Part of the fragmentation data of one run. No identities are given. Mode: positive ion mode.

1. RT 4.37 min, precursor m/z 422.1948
82.867;3|89.092;3|137.059;3|143.049;8|175.075;34|178.086;100|225.091;7|243.101;12|267.099;4|268.109;10|384.379;3|387.158;6|405.170;35|422.195;86

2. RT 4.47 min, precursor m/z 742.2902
163.075;8|177.054;100|178.000;5|271.324;6|320.732;6|321.097;8|337.309;12|337.345;10|339.107;43

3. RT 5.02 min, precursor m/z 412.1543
119.049;5|123.044;8|147.044;8|165.054;11|248.106;66|412.153;100

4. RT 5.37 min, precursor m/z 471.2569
125.002;2|125.071;1|177.055;5|234.991;1|267.886;1|309.201;2|315.376;2|333.079;14|335.094;11|471.262;100

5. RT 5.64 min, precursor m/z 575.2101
153.180;2|161.917;2|201.036;5|203.037;2|203.052;13|216.075;11|265.793;3|337.407;5|365.135;7|497.436;3|575.209;100

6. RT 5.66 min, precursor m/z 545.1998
50.950;1|52.081;1|60.988;1|62.982;1|97.883;1|184.171;1|185.041;2|201.036;6|203.052;16|216.075;11|217.083;7|233.137;1|285.722;1|322.977;1|335.124;4|337.408;2|351.105;1|383.145;1|545.198;100

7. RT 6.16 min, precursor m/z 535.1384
109.984;3|142.938;17|164.920;28|228.976;3|262.887;100|265.993;3|279.063;4|355.921;3|399.013;22

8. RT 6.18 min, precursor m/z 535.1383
71.944;2|76.036;2|142.938;15|164.920;29|223.261;3|250.144;3|262.887;100|279.063;7|399.012;24

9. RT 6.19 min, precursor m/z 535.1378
97.025;4|142.938;14|164.920;30|172.060;3|212.094;3|262.888;100|335.110;9|399.014;25|535.145;4

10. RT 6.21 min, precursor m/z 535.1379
70.006;3|78.063;4|97.855;5|142.938;22|164.920;36|262.887;100|279.063;8|399.012;27|436.262;4

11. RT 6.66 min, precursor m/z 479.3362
59.079;3|128.947;4|158.899;4|232.936;5|249.111;5|273.009;6|338.096;5|428.008;7|443.312;4|447.533;5|461.325;100|479.339;23

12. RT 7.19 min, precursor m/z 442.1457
65.928;3|91.938;3|103.069;3|111.044;9|113.049;4|119.050;4|147.044;99|148.047;100|149.049;52|150.051;19|232.735;3|240.836;3|390.016;3|391.962;4|422.754;3

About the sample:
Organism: Cinnamomum verum
Mass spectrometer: Orbitrap Fusion
Study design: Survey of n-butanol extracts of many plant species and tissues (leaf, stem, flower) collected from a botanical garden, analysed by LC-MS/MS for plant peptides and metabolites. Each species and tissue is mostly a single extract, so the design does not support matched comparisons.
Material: stem
Setting: botanical garden, adult live plants
Study: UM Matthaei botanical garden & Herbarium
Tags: Plant peptides
Repository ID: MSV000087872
